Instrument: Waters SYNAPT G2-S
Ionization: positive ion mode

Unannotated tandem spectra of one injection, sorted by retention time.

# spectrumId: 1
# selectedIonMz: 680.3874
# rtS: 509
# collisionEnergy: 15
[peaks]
	peak_mz 680.3919 | rel_int 999
	peak_mz 680.3780 | rel_int 730
	peak_mz 484.2929 | rel_int 164
	peak_mz 529.8059 | rel_int 128
	peak_mz 231.0414 | rel_int 119
	peak_mz 483.2001 | rel_int 117
	peak_mz 313.1195 | rel_int 108
	peak_mz 547.0671 | rel_int 108
	peak_mz 258.8174 | rel_int 103
	peak_mz 367.1532 | rel_int 89
$$$$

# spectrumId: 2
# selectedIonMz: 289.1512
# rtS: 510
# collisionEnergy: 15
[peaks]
	peak_mz 124.9670 | rel_int 999
	peak_mz 237.1870 | rel_int 925
	peak_mz 107.0759 | rel_int 851
	peak_mz 199.2190 | rel_int 833
	peak_mz 100.8879 | rel_int 814
	peak_mz 190.1588 | rel_int 777
	peak_mz 103.9813 | rel_int 759
	peak_mz 206.8546 | rel_int 740
	peak_mz 123.8578 | rel_int 684
	peak_mz 273.8410 | rel_int 684
$$$$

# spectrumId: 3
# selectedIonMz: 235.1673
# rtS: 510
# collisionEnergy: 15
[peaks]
	peak_mz 179.1035 | rel_int 999
	peak_mz 235.1657 | rel_int 862
	peak_mz 151.9579 | rel_int 354
	peak_mz 199.0947 | rel_int 236
	peak_mz 152.9352 | rel_int 163
	peak_mz 123.0452 | rel_int 154
	peak_mz 116.9589 | rel_int 136
$$$$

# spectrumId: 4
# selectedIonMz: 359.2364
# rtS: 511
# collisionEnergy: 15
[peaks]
	peak_mz 359.2335 | rel_int 999
	peak_mz 359.2395 | rel_int 440
	peak_mz 119.0850 | rel_int 430
	peak_mz 164.1339 | rel_int 83
	peak_mz 258.0910 | rel_int 74
	peak_mz 115.0544 | rel_int 56
	peak_mz 215.1423 | rel_int 48
	peak_mz 164.8958 | rel_int 43
	peak_mz 117.0638 | rel_int 41
	peak_mz 184.8853 | rel_int 39
$$$$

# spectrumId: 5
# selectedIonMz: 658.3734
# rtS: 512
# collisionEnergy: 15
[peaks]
	peak_mz 658.3682 | rel_int 999
	peak_mz 536.9130 | rel_int 126
	peak_mz 185.8867 | rel_int 113
	peak_mz 640.2395 | rel_int 109
	peak_mz 474.5262 | rel_int 89
	peak_mz 280.8379 | rel_int 86
	peak_mz 298.0687 | rel_int 86
	peak_mz 338.4083 | rel_int 86
	peak_mz 206.8939 | rel_int 83
	peak_mz 224.0253 | rel_int 83
$$$$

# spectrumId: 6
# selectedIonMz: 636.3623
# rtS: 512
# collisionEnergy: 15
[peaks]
	peak_mz 636.3550 | rel_int 999
	peak_mz 385.1719 | rel_int 294
	peak_mz 603.8535 | rel_int 289
	peak_mz 562.8206 | rel_int 230
	peak_mz 492.2782 | rel_int 187
	peak_mz 430.7791 | rel_int 171
	peak_mz 158.9639 | rel_int 166
	peak_mz 482.7053 | rel_int 155
	peak_mz 328.9233 | rel_int 139
	peak_mz 428.2601 | rel_int 139
$$$$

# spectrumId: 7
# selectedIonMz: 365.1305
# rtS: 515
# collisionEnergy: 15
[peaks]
	peak_mz 365.1294 | rel_int 999
	peak_mz 324.1319 | rel_int 280
	peak_mz 239.8867 | rel_int 263
	peak_mz 330.7169 | rel_int 252
	peak_mz 158.8237 | rel_int 247
	peak_mz 268.2842 | rel_int 247
	peak_mz 252.8543 | rel_int 225
	peak_mz 307.9530 | rel_int 220
	peak_mz 336.8087 | rel_int 209
	peak_mz 220.0015 | rel_int 198
$$$$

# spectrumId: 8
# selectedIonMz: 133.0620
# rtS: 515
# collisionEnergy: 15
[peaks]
	peak_mz 107.1428 | rel_int 999
	peak_mz 133.0609 | rel_int 973
	peak_mz 124.9313 | rel_int 692
	peak_mz 117.9606 | rel_int 666
	peak_mz 110.1129 | rel_int 615
$$$$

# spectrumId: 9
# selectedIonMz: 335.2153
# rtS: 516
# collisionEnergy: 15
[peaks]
	peak_mz 296.1543 | rel_int 999
	peak_mz 335.2137 | rel_int 986
	peak_mz 326.1828 | rel_int 519
	peak_mz 294.2072 | rel_int 493
	peak_mz 299.8119 | rel_int 367
	peak_mz 281.2931 | rel_int 341
	peak_mz 223.0653 | rel_int 329
	peak_mz 118.8716 | rel_int 278
	peak_mz 199.0966 | rel_int 278
	peak_mz 204.9052 | rel_int 253
$$$$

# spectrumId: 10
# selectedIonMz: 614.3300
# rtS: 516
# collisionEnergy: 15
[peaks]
	peak_mz 614.3224 | rel_int 999
	peak_mz 614.3360 | rel_int 621
	peak_mz 579.7606 | rel_int 138
	peak_mz 567.0229 | rel_int 92
	peak_mz 370.9733 | rel_int 81
	peak_mz 479.2362 | rel_int 81
	peak_mz 595.5198 | rel_int 68
	peak_mz 320.8200 | rel_int 66
	peak_mz 427.7138 | rel_int 66
	peak_mz 431.4637 | rel_int 64
$$$$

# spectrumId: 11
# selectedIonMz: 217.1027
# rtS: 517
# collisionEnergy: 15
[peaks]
	peak_mz 115.0526 | rel_int 999
	peak_mz 144.0703 | rel_int 777
	peak_mz 143.0721 | rel_int 659
	peak_mz 179.0597 | rel_int 611
	peak_mz 173.1060 | rel_int 583
	peak_mz 204.0777 | rel_int 555
	peak_mz 134.9724 | rel_int 500
	peak_mz 202.1558 | rel_int 500
	peak_mz 128.0676 | rel_int 472
	peak_mz 104.0480 | rel_int 436
$$$$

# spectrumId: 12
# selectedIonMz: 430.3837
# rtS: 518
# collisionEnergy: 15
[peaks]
	peak_mz 311.2917 | rel_int 999
	peak_mz 312.2958 | rel_int 268
	peak_mz 430.3829 | rel_int 133
	peak_mz 333.9485 | rel_int 44
	peak_mz 365.9286 | rel_int 28
	peak_mz 383.9030 | rel_int 28
	peak_mz 318.7468 | rel_int 25
	peak_mz 347.1767 | rel_int 24
	peak_mz 314.6786 | rel_int 24
	peak_mz 313.2999 | rel_int 23
$$$$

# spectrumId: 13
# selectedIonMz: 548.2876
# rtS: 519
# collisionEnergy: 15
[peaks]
	peak_mz 548.2878 | rel_int 999
	peak_mz 533.9523 | rel_int 280
	peak_mz 491.1844 | rel_int 114
	peak_mz 243.8154 | rel_int 80
	peak_mz 339.7401 | rel_int 77
	peak_mz 487.2525 | rel_int 72
	peak_mz 354.0923 | rel_int 69
	peak_mz 271.1452 | rel_int 65
	peak_mz 300.8820 | rel_int 62
	peak_mz 199.1499 | rel_int 57
$$$$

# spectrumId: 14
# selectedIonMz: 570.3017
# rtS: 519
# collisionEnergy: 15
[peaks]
	peak_mz 570.3042 | rel_int 999
	peak_mz 458.2603 | rel_int 402
	peak_mz 286.2424 | rel_int 346
	peak_mz 400.9237 | rel_int 324
	peak_mz 425.2146 | rel_int 324
	peak_mz 430.8246 | rel_int 313
	peak_mz 554.3676 | rel_int 313
	peak_mz 255.2244 | rel_int 279
	peak_mz 409.2047 | rel_int 268
	peak_mz 283.2371 | rel_int 257
$$$$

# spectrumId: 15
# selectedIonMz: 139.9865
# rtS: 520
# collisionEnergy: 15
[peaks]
	peak_mz 123.0563 | rel_int 999
	peak_mz 100.9587 | rel_int 863
$$$$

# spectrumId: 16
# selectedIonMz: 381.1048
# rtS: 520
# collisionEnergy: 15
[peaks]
	peak_mz 144.9310 | rel_int 999
	peak_mz 346.1745 | rel_int 671
	peak_mz 171.0623 | rel_int 614
	peak_mz 188.9860 | rel_int 571
	peak_mz 351.0986 | rel_int 485
	peak_mz 221.1084 | rel_int 414
	peak_mz 142.9598 | rel_int 371
	peak_mz 227.2223 | rel_int 357
	peak_mz 364.3517 | rel_int 328
	peak_mz 254.8710 | rel_int 285
$$$$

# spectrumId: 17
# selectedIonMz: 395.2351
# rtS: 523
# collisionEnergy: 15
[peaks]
	peak_mz 163.1485 | rel_int 999
	peak_mz 289.1390 | rel_int 976
	peak_mz 139.0051 | rel_int 908
	peak_mz 217.0535 | rel_int 908
	peak_mz 182.9350 | rel_int 704
	peak_mz 222.9631 | rel_int 681
	peak_mz 395.2295 | rel_int 590
	peak_mz 349.2397 | rel_int 522
	peak_mz 190.8107 | rel_int 454
	peak_mz 309.1092 | rel_int 454
$$$$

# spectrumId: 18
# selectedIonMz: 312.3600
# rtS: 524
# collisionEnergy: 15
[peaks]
	peak_mz 149.0218 | rel_int 999
	peak_mz 312.3641 | rel_int 456
	peak_mz 150.0281 | rel_int 323
	peak_mz 121.0285 | rel_int 218
	peak_mz 238.2479 | rel_int 93
	peak_mz 119.0599 | rel_int 86
	peak_mz 176.9644 | rel_int 66
	peak_mz 123.0904 | rel_int 65
	peak_mz 153.0574 | rel_int 62
	peak_mz 275.1551 | rel_int 62
$$$$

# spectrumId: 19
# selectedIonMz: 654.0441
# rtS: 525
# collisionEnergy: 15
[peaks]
	peak_mz 610.0106 | rel_int 999
	peak_mz 566.3185 | rel_int 741
	peak_mz 611.1556 | rel_int 655
	peak_mz 183.0580 | rel_int 603
	peak_mz 418.8694 | rel_int 586
	peak_mz 607.9965 | rel_int 586
	peak_mz 210.1006 | rel_int 551
	peak_mz 351.1487 | rel_int 517
	peak_mz 629.5101 | rel_int 517
	peak_mz 273.8192 | rel_int 500
$$$$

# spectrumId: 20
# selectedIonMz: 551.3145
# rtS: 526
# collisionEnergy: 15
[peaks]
	peak_mz 551.3137 | rel_int 999
	peak_mz 509.2703 | rel_int 30
	peak_mz 390.3406 | rel_int 27
	peak_mz 533.0737 | rel_int 26
	peak_mz 471.6763 | rel_int 25
	peak_mz 502.6672 | rel_int 25
	peak_mz 330.1449 | rel_int 25
	peak_mz 202.9025 | rel_int 24
	peak_mz 496.6787 | rel_int 23
	peak_mz 135.1059 | rel_int 23
$$$$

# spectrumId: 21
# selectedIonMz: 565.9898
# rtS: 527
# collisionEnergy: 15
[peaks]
	peak_mz 565.9872 | rel_int 999
	peak_mz 522.9656 | rel_int 94
	peak_mz 119.0647 | rel_int 63
	peak_mz 479.2341 | rel_int 57
	peak_mz 188.0311 | rel_int 54
	peak_mz 407.1962 | rel_int 52
	peak_mz 407.7390 | rel_int 41
	peak_mz 531.2779 | rel_int 40
	peak_mz 539.3062 | rel_int 40
	peak_mz 545.9107 | rel_int 40
$$$$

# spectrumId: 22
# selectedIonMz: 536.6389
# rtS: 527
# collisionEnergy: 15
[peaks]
	peak_mz 536.6370 | rel_int 999
	peak_mz 416.4804 | rel_int 72
	peak_mz 530.2784 | rel_int 39
	peak_mz 227.1983 | rel_int 27
	peak_mz 333.1901 | rel_int 26
	peak_mz 130.8637 | rel_int 24
	peak_mz 180.9545 | rel_int 22
	peak_mz 471.3464 | rel_int 21
	peak_mz 149.0585 | rel_int 20
	peak_mz 516.3043 | rel_int 19
$$$$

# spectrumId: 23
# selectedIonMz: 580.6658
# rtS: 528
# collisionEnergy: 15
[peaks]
	peak_mz 580.6575 | rel_int 999
	peak_mz 580.6711 | rel_int 552
	peak_mz 575.9398 | rel_int 164
	peak_mz 571.7512 | rel_int 129
	peak_mz 554.8444 | rel_int 126
	peak_mz 227.1654 | rel_int 120
	peak_mz 405.2042 | rel_int 120
	peak_mz 506.9695 | rel_int 109
	peak_mz 509.2482 | rel_int 109
	peak_mz 467.5020 | rel_int 101
$$$$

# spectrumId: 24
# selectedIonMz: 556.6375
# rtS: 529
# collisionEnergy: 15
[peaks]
	peak_mz 340.1552 | rel_int 999
	peak_mz 449.7324 | rel_int 999
	peak_mz 556.6324 | rel_int 876
	peak_mz 537.3027 | rel_int 858
	peak_mz 322.1700 | rel_int 841
	peak_mz 536.8012 | rel_int 841
	peak_mz 123.1177 | rel_int 824
	peak_mz 517.2988 | rel_int 719
	peak_mz 501.2752 | rel_int 701
	peak_mz 311.2848 | rel_int 683
$$$$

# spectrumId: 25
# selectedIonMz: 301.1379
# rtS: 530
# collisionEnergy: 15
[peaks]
	peak_mz 188.9560 | rel_int 999
	peak_mz 186.0609 | rel_int 835
	peak_mz 253.9135 | rel_int 599
	peak_mz 244.2940 | rel_int 576
	peak_mz 186.9102 | rel_int 529
	peak_mz 192.0101 | rel_int 517
	peak_mz 256.2791 | rel_int 517
	peak_mz 235.8855 | rel_int 505
	peak_mz 269.1023 | rel_int 482
	peak_mz 163.1078 | rel_int 435
$$$$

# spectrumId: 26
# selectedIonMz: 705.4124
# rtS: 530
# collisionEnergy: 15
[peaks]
	peak_mz 705.4124 | rel_int 999
	peak_mz 639.3733 | rel_int 26
	peak_mz 662.8599 | rel_int 21
	peak_mz 643.3469 | rel_int 11
	peak_mz 541.7911 | rel_int 11
	peak_mz 669.3804 | rel_int 11
	peak_mz 444.9053 | rel_int 9
	peak_mz 702.5056 | rel_int 9
	peak_mz 639.8847 | rel_int 9
	peak_mz 375.1968 | rel_int 9
$$$$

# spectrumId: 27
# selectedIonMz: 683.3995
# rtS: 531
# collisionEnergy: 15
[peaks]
	peak_mz 683.3997 | rel_int 999
	peak_mz 640.3452 | rel_int 15
	peak_mz 464.2429 | rel_int 11
	peak_mz 640.8647 | rel_int 10
	peak_mz 507.2694 | rel_int 9
	peak_mz 681.8953 | rel_int 8
	peak_mz 491.2722 | rel_int 8
	peak_mz 414.4437 | rel_int 8
	peak_mz 675.0695 | rel_int 8
	peak_mz 668.2674 | rel_int 7
$$$$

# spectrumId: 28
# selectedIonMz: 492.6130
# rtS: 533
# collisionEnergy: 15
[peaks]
	peak_mz 142.0580 | rel_int 999
	peak_mz 287.1488 | rel_int 979
	peak_mz 264.1300 | rel_int 681
	peak_mz 364.7823 | rel_int 618
	peak_mz 269.0734 | rel_int 554
	peak_mz 267.7737 | rel_int 511
	peak_mz 214.9270 | rel_int 490
	peak_mz 438.1000 | rel_int 468
	peak_mz 364.0280 | rel_int 447
	peak_mz 138.0540 | rel_int 404
$$$$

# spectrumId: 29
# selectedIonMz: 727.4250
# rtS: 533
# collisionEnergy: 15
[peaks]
	peak_mz 727.4275 | rel_int 999
	peak_mz 403.2151 | rel_int 44
	peak_mz 216.9281 | rel_int 40
	peak_mz 112.8949 | rel_int 37
	peak_mz 551.3187 | rel_int 37
	peak_mz 383.1746 | rel_int 34
	peak_mz 279.8371 | rel_int 32
	peak_mz 227.1987 | rel_int 31
	peak_mz 662.3929 | rel_int 31
	peak_mz 225.0435 | rel_int 30
$$$$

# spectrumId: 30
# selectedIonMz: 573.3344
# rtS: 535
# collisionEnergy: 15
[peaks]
	peak_mz 573.3353 | rel_int 999
	peak_mz 140.0672 | rel_int 25
	peak_mz 471.7018 | rel_int 18
	peak_mz 369.7971 | rel_int 18
	peak_mz 436.2273 | rel_int 18
	peak_mz 287.1419 | rel_int 18
	peak_mz 386.1642 | rel_int 16
	peak_mz 321.3764 | rel_int 15
	peak_mz 441.9194 | rel_int 15
	peak_mz 141.1079 | rel_int 14
$$$$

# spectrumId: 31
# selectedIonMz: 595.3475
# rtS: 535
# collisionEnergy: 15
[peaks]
	peak_mz 595.3526 | rel_int 999
	peak_mz 595.3398 | rel_int 685
	peak_mz 184.8906 | rel_int 152
	peak_mz 434.1886 | rel_int 116
	peak_mz 573.7128 | rel_int 104
	peak_mz 537.2390 | rel_int 91
	peak_mz 156.9477 | rel_int 83
	peak_mz 573.6704 | rel_int 83
	peak_mz 243.1194 | rel_int 72
	peak_mz 262.7299 | rel_int 72
$$$$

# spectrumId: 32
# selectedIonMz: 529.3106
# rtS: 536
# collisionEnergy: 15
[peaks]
	peak_mz 529.3101 | rel_int 999
	peak_mz 402.3870 | rel_int 43
	peak_mz 466.2480 | rel_int 21
	peak_mz 200.8562 | rel_int 19
	peak_mz 508.2720 | rel_int 18
	peak_mz 486.7507 | rel_int 17
	peak_mz 111.0425 | rel_int 16
	peak_mz 419.2095 | rel_int 14
	peak_mz 228.0944 | rel_int 13
	peak_mz 266.2096 | rel_int 13
$$$$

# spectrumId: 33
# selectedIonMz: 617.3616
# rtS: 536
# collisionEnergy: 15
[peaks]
	peak_mz 617.3573 | rel_int 999
	peak_mz 257.1415 | rel_int 51
	peak_mz 601.1947 | rel_int 49
	peak_mz 575.3703 | rel_int 45
	peak_mz 315.1745 | rel_int 42
	peak_mz 489.9025 | rel_int 41
	peak_mz 594.5049 | rel_int 39
	peak_mz 448.7768 | rel_int 37
	peak_mz 537.9127 | rel_int 35
	peak_mz 562.3936 | rel_int 35
$$$$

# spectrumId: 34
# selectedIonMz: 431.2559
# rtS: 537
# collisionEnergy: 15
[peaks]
	peak_mz 311.2874 | rel_int 999
	peak_mz 185.8829 | rel_int 901
	peak_mz 226.9482 | rel_int 882
	peak_mz 318.2076 | rel_int 748
	peak_mz 383.2815 | rel_int 709
	peak_mz 140.0662 | rel_int 612
	peak_mz 311.2975 | rel_int 597
	peak_mz 254.0968 | rel_int 595
	peak_mz 265.8538 | rel_int 518
	peak_mz 380.7719 | rel_int 499
$$$$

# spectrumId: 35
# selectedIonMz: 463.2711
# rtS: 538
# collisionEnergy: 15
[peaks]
	peak_mz 463.2693 | rel_int 999
	peak_mz 361.1736 | rel_int 50
	peak_mz 377.2043 | rel_int 49
	peak_mz 168.9923 | rel_int 46
	peak_mz 169.9548 | rel_int 42
	peak_mz 288.8848 | rel_int 42
	peak_mz 375.1989 | rel_int 42
	peak_mz 141.8306 | rel_int 41
	peak_mz 224.9999 | rel_int 41
	peak_mz 447.4438 | rel_int 38
$$$$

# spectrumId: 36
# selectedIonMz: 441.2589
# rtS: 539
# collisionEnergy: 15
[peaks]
	peak_mz 441.2583 | rel_int 999
	peak_mz 392.2763 | rel_int 568
	peak_mz 287.1420 | rel_int 74
	peak_mz 155.0642 | rel_int 63
	peak_mz 419.2252 | rel_int 57
	peak_mz 310.3087 | rel_int 54
	peak_mz 347.1658 | rel_int 41
	peak_mz 435.2093 | rel_int 29
	peak_mz 416.8861 | rel_int 28
	peak_mz 199.0933 | rel_int 27
$$$$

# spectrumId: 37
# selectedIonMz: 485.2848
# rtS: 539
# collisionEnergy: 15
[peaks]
	peak_mz 485.2863 | rel_int 999
	peak_mz 318.1674 | rel_int 360
	peak_mz 287.1501 | rel_int 343
	peak_mz 288.1496 | rel_int 296
	peak_mz 162.9953 | rel_int 273
	peak_mz 184.8891 | rel_int 215
	peak_mz 380.7615 | rel_int 203
	peak_mz 329.2084 | rel_int 192
	peak_mz 327.2544 | rel_int 168
	peak_mz 285.2332 | rel_int 163
$$$$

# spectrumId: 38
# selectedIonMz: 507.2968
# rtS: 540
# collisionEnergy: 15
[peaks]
	peak_mz 507.2987 | rel_int 999
	peak_mz 140.8754 | rel_int 880
	peak_mz 507.2906 | rel_int 810
	peak_mz 227.1998 | rel_int 285
	peak_mz 111.0425 | rel_int 147
	peak_mz 425.1467 | rel_int 141
	peak_mz 242.8054 | rel_int 118
	peak_mz 391.0788 | rel_int 112
	peak_mz 243.1130 | rel_int 106
	peak_mz 186.9083 | rel_int 104
$$$$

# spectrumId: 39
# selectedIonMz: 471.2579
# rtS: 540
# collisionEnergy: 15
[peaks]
	peak_mz 355.1504 | rel_int 999
	peak_mz 353.1292 | rel_int 945
	peak_mz 318.9138 | rel_int 756
	peak_mz 193.0863 | rel_int 729
	peak_mz 266.3167 | rel_int 729
	peak_mz 335.1500 | rel_int 729
	peak_mz 368.2387 | rel_int 729
	peak_mz 288.2792 | rel_int 702
	peak_mz 315.1768 | rel_int 702
	peak_mz 345.2368 | rel_int 702
$$$$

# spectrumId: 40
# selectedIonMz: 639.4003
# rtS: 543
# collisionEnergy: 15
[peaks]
	peak_mz 639.4000 | rel_int 999
	peak_mz 553.2911 | rel_int 42
	peak_mz 554.2919 | rel_int 22
	peak_mz 287.1437 | rel_int 7
	peak_mz 581.3459 | rel_int 7
	peak_mz 389.4805 | rel_int 6
	peak_mz 391.1884 | rel_int 6
	peak_mz 513.2654 | rel_int 5
	peak_mz 567.3019 | rel_int 5
$$$$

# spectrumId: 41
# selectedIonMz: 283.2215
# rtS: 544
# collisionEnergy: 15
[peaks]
	peak_mz 134.0958 | rel_int 999
	peak_mz 192.8783 | rel_int 568
	peak_mz 198.1039 | rel_int 375
	peak_mz 122.9763 | rel_int 352
	peak_mz 226.1599 | rel_int 329
	peak_mz 166.1610 | rel_int 318
	peak_mz 236.2939 | rel_int 307
	peak_mz 158.0717 | rel_int 272
	peak_mz 106.0642 | rel_int 258
	peak_mz 120.0301 | rel_int 258
$$$$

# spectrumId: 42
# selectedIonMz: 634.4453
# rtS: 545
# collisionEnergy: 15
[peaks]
	peak_mz 617.4160 | rel_int 999
	peak_mz 247.2045 | rel_int 411
	peak_mz 469.1145 | rel_int 296
	peak_mz 312.1263 | rel_int 278
	peak_mz 335.1034 | rel_int 278
	peak_mz 617.4041 | rel_int 268
	peak_mz 634.4536 | rel_int 266
	peak_mz 247.2001 | rel_int 251
	peak_mz 309.1233 | rel_int 247
	peak_mz 618.4334 | rel_int 241
$$$$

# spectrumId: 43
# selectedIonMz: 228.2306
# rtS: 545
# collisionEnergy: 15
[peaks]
	peak_mz 228.2292 | rel_int 999
	peak_mz 128.8968 | rel_int 741
	peak_mz 200.0863 | rel_int 677
	peak_mz 204.1122 | rel_int 516
	peak_mz 172.1240 | rel_int 354
	peak_mz 190.1005 | rel_int 306
	peak_mz 214.1685 | rel_int 258
	peak_mz 162.1022 | rel_int 242
	peak_mz 172.1145 | rel_int 242
	peak_mz 118.0854 | rel_int 226
$$$$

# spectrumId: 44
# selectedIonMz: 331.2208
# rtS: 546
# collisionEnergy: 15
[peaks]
	peak_mz 187.8391 | rel_int 999
	peak_mz 331.2227 | rel_int 336
	peak_mz 246.0651 | rel_int 292
	peak_mz 212.7775 | rel_int 270
	peak_mz 120.8721 | rel_int 247
	peak_mz 233.8049 | rel_int 190
	peak_mz 152.9243 | rel_int 174
	peak_mz 322.0291 | rel_int 171
	peak_mz 274.1123 | rel_int 168
	peak_mz 136.0551 | rel_int 149
$$$$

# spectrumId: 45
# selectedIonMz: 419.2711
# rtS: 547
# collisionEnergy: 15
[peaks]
	peak_mz 419.2718 | rel_int 999
	peak_mz 413.3250 | rel_int 41
	peak_mz 333.1648 | rel_int 40
	peak_mz 126.9692 | rel_int 39
	peak_mz 317.1894 | rel_int 29
	peak_mz 399.9794 | rel_int 26
	peak_mz 353.9378 | rel_int 25
	peak_mz 249.7244 | rel_int 24
	peak_mz 364.3484 | rel_int 22
	peak_mz 400.3579 | rel_int 21
$$$$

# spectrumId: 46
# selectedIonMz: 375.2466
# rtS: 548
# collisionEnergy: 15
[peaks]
	peak_mz 375.2474 | rel_int 999
	peak_mz 145.0616 | rel_int 65
	peak_mz 222.8359 | rel_int 60
	peak_mz 135.0043 | rel_int 46
	peak_mz 335.1837 | rel_int 41
	peak_mz 230.1362 | rel_int 36
	peak_mz 361.0642 | rel_int 36
	peak_mz 197.1264 | rel_int 34
	peak_mz 140.9573 | rel_int 32
	peak_mz 367.6976 | rel_int 30
$$$$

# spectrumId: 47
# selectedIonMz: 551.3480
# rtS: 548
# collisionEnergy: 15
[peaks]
	peak_mz 551.3476 | rel_int 999
	peak_mz 165.0375 | rel_int 83
	peak_mz 521.7512 | rel_int 83
	peak_mz 121.0139 | rel_int 67
	peak_mz 105.0694 | rel_int 63
	peak_mz 471.3654 | rel_int 59
	peak_mz 520.2397 | rel_int 59
	peak_mz 395.2628 | rel_int 54
	peak_mz 115.0912 | rel_int 51
	peak_mz 513.7844 | rel_int 50
$$$$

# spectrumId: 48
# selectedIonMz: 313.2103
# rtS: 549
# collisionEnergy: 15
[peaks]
	peak_mz 216.1370 | rel_int 999
	peak_mz 218.9220 | rel_int 939
	peak_mz 244.1830 | rel_int 818
	peak_mz 154.9679 | rel_int 666
	peak_mz 225.1360 | rel_int 636
	peak_mz 111.0416 | rel_int 575
	peak_mz 128.9284 | rel_int 454
	peak_mz 148.0875 | rel_int 454
$$$$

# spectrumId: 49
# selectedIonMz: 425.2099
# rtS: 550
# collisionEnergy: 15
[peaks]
	peak_mz 168.0114 | rel_int 999
	peak_mz 302.9864 | rel_int 773
	peak_mz 287.1905 | rel_int 725
	peak_mz 378.9987 | rel_int 701
	peak_mz 425.2065 | rel_int 700
	peak_mz 303.3514 | rel_int 690
	peak_mz 237.0987 | rel_int 666
	peak_mz 385.2683 | rel_int 619
	peak_mz 316.1804 | rel_int 511
	peak_mz 345.1230 | rel_int 511
$$$$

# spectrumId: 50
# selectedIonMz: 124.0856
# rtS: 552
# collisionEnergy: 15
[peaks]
	peak_mz 124.0863 | rel_int 999
	peak_mz 123.0917 | rel_int 642
	peak_mz 124.1004 | rel_int 271
	peak_mz 124.1618 | rel_int 271
$$$$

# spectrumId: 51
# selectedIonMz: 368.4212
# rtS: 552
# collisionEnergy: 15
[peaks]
	peak_mz 368.4221 | rel_int 999
	peak_mz 283.2721 | rel_int 216
	peak_mz 184.8895 | rel_int 206
	peak_mz 297.2953 | rel_int 153
	peak_mz 285.1073 | rel_int 133
	peak_mz 184.9773 | rel_int 123
	peak_mz 199.0403 | rel_int 120
	peak_mz 215.0544 | rel_int 116
	peak_mz 356.7832 | rel_int 86
	peak_mz 112.9588 | rel_int 70
$$$$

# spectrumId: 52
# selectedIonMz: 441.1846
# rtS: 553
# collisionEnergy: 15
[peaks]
	peak_mz 270.9660 | rel_int 999
	peak_mz 418.3863 | rel_int 745
	peak_mz 291.1154 | rel_int 677
	peak_mz 199.8903 | rel_int 660
	peak_mz 266.0351 | rel_int 610
	peak_mz 275.1045 | rel_int 525
	peak_mz 180.9069 | rel_int 491
	peak_mz 198.8848 | rel_int 440
	peak_mz 301.1628 | rel_int 406
	peak_mz 283.0415 | rel_int 390
$$$$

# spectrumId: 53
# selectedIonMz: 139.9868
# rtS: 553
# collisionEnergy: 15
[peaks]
	peak_mz 129.0662 | rel_int 999
$$$$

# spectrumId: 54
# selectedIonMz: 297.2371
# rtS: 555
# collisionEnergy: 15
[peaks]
	peak_mz 297.2362 | rel_int 999
	peak_mz 243.8975 | rel_int 370
	peak_mz 286.3522 | rel_int 360
	peak_mz 185.1261 | rel_int 261
	peak_mz 185.9220 | rel_int 261
	peak_mz 194.1971 | rel_int 246
	peak_mz 201.0618 | rel_int 209
	peak_mz 285.2949 | rel_int 209
	peak_mz 283.1830 | rel_int 194
	peak_mz 149.1047 | rel_int 190
$$$$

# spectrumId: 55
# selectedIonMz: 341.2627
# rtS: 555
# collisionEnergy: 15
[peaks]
	peak_mz 341.2622 | rel_int 999
	peak_mz 301.0753 | rel_int 107
	peak_mz 201.0952 | rel_int 65
	peak_mz 299.2810 | rel_int 41
	peak_mz 331.1449 | rel_int 38
	peak_mz 281.0998 | rel_int 36
	peak_mz 209.1260 | rel_int 35
	peak_mz 229.1471 | rel_int 34
	peak_mz 257.8949 | rel_int 32
	peak_mz 184.8865 | rel_int 29
$$$$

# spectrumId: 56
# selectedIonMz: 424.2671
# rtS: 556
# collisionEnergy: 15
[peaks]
	peak_mz 185.8855 | rel_int 999
	peak_mz 385.1720 | rel_int 915
	peak_mz 365.2682 | rel_int 859
	peak_mz 185.8907 | rel_int 700
	peak_mz 184.8871 | rel_int 673
	peak_mz 270.0189 | rel_int 673
	peak_mz 386.1704 | rel_int 673
	peak_mz 289.0517 | rel_int 650
	peak_mz 210.1302 | rel_int 627
	peak_mz 240.9166 | rel_int 603
$$$$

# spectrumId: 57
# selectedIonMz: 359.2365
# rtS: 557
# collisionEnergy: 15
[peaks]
	peak_mz 359.2371 | rel_int 999
	peak_mz 313.1993 | rel_int 46
	peak_mz 319.2772 | rel_int 36
	peak_mz 325.0540 | rel_int 32
	peak_mz 234.1031 | rel_int 32
	peak_mz 168.8931 | rel_int 26
	peak_mz 301.1970 | rel_int 21
	peak_mz 227.0955 | rel_int 19
	peak_mz 275.1716 | rel_int 19
	peak_mz 283.8713 | rel_int 19
$$$$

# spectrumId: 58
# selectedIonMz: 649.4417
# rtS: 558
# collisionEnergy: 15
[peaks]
	peak_mz 649.4426 | rel_int 999
	peak_mz 602.1712 | rel_int 16
	peak_mz 432.8341 | rel_int 15
	peak_mz 208.8732 | rel_int 14
	peak_mz 157.8183 | rel_int 13
	peak_mz 528.6226 | rel_int 12
	peak_mz 241.7646 | rel_int 12
	peak_mz 255.7955 | rel_int 12
	peak_mz 443.3607 | rel_int 12
	peak_mz 463.7651 | rel_int 11
$$$$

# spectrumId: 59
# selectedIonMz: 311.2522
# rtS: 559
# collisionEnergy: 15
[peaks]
	peak_mz 216.1142 | rel_int 999
	peak_mz 311.2479 | rel_int 735
	peak_mz 281.2354 | rel_int 659
	peak_mz 107.1338 | rel_int 622
	peak_mz 149.0225 | rel_int 563
	peak_mz 219.1742 | rel_int 547
	peak_mz 280.1369 | rel_int 528
	peak_mz 167.0834 | rel_int 490
	peak_mz 229.8623 | rel_int 490
	peak_mz 285.3341 | rel_int 471
$$$$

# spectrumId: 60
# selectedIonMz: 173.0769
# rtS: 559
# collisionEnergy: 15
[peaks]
	peak_mz 130.0636 | rel_int 999
	peak_mz 118.0637 | rel_int 773
	peak_mz 141.0585 | rel_int 716
	peak_mz 155.0614 | rel_int 528
	peak_mz 167.0100 | rel_int 452
	peak_mz 132.0545 | rel_int 449
	peak_mz 103.0516 | rel_int 358
	peak_mz 117.0577 | rel_int 358
	peak_mz 144.0808 | rel_int 358
	peak_mz 159.0994 | rel_int 320
$$$$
